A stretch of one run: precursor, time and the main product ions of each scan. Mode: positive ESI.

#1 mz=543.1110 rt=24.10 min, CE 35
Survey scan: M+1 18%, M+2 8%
233.034 5
309.109 11
319.192 5
336.099 8
337.090 100
412.247 13
413.150 64
524.513 2
525.330 10

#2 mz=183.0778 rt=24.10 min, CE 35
137.011 25
164.995 100

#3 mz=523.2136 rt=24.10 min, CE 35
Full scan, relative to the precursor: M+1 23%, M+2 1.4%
165.064 13
183.073 100
361.191 5
391.296 9
393.156 3
505.226 10

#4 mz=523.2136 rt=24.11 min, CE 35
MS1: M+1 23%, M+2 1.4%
165.064 14
183.047 100
184.082 6
185.015 2
344.993 2
395.146 2
507.066 2

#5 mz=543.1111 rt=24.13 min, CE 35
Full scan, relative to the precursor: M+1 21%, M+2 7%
233.125 9
309.216 13
319.123 5
336.084 11
337.108 100
412.164 13
413.131 70
524.393 3
525.284 10

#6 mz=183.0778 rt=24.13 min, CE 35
136.987 23
165.005 100

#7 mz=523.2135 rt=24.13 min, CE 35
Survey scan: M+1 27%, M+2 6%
165.083 12
183.094 100
315.039 5
361.334 6
391.272 10
393.077 3
501.091 2
505.202 8

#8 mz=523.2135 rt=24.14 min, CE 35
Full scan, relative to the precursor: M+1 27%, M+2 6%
165.048 13
183.064 100
184.113 3
185.034 2
363.100 4
395.053 3
407.057 5
507.328 4

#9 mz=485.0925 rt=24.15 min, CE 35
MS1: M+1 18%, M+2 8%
337.046 5
354.302 14
355.150 100
467.246 7

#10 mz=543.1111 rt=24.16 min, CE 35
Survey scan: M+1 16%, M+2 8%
233.147 7
309.111 13
319.074 6
336.266 18
337.064 100
412.237 13
413.150 72
524.403 3
525.344 12

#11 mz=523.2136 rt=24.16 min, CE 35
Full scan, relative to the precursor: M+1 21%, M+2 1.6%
165.034 14
182.990 100
315.137 3
361.276 12
391.225 11
393.161 4
475.050 3
505.358 5

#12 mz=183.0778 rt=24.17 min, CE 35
137.078 27
141.868 3
164.994 100

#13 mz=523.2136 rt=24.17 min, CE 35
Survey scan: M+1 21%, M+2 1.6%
165.102 17
183.056 100
184.074 3
395.111 3
407.319 3
409.160 2

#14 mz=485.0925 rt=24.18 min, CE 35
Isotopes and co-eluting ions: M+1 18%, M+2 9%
337.206 5
354.290 13
355.162 100
467.286 7

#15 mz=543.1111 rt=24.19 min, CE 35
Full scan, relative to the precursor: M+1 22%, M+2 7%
233.145 7
309.174 12
319.042 6
336.193 12
337.095 100
412.224 13
413.160 69
525.311 11

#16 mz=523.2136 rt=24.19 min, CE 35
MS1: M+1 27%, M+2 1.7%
165.055 15
183.021 100
231.066 3
315.078 5
361.232 11
391.308 11
393.189 3
475.174 3
476.904 2
505.277 15

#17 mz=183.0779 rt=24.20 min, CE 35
137.025 25
141.982 4
164.995 100

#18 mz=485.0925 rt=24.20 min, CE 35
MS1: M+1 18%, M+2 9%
337.103 3
355.112 100
356.155 17
467.201 7
468.216 2

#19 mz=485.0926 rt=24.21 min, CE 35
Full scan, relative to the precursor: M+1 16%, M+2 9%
337.082 4
354.287 14
355.143 100
467.286 8

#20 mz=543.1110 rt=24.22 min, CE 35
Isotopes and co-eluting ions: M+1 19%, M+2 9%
233.031 7
309.178 12
319.181 6
336.325 15
337.110 100
412.177 10
413.155 70
525.308 10

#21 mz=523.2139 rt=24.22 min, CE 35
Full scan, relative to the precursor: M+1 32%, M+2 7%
165.021 19
183.111 100
231.174 3
315.207 5
361.153 11
391.269 13
393.168 9
435.288 2
475.062 4
487.248 3
505.187 25

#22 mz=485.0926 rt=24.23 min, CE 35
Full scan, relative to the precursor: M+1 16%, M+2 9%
337.133 3
355.122 100
356.151 22
467.246 7
468.203 2

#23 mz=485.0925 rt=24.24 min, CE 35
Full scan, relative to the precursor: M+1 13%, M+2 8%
337.148 4
354.300 14
355.142 100
467.319 7

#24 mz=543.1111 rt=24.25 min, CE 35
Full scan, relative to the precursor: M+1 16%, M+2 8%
233.147 7
309.199 12
319.148 6
336.195 12
337.087 100
412.327 14
413.165 67
524.281 2
525.285 10

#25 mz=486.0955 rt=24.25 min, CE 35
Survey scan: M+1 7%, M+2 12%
337.148 2
355.137 100
356.162 12
467.210 7

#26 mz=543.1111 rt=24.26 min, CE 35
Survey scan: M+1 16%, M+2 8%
233.126 4
309.157 11
310.170 4
319.107 4
337.073 100
338.090 25
413.113 86
414.118 20
525.238 12
526.209 5

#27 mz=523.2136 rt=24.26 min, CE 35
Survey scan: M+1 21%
164.986 12
183.120 100
271.215 2
315.127 5
335.081 3
345.289 4
346.937 3
357.217 2
361.224 20
373.328 2
375.277 3
391.256 13
393.214 13
401.294 3
407.121 4
425.252 3
442.731 2
475.310 4
477.658 3
487.183 2
490.951 6
505.154 22
510.781 2

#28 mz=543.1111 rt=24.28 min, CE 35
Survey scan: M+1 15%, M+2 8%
233.092 7
308.381 2
309.088 11
319.114 5
336.230 14
337.092 100
412.257 14
413.136 72
524.174 2
525.335 12

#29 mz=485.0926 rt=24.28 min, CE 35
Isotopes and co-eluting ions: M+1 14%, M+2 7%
337.079 3
355.156 100
356.150 18
467.216 7

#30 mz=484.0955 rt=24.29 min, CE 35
336.080 4
337.163 3
354.120 100
355.207 31
466.120 12

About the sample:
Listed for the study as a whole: Petroselinum crispum, blank sample
Acquired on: LTQ-FT (Thermo Fisher Scientific)
Run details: organism: Petroselinum crispum; cultivar: Paramount; tissue: root
Title: LC-MS analysis of parsley
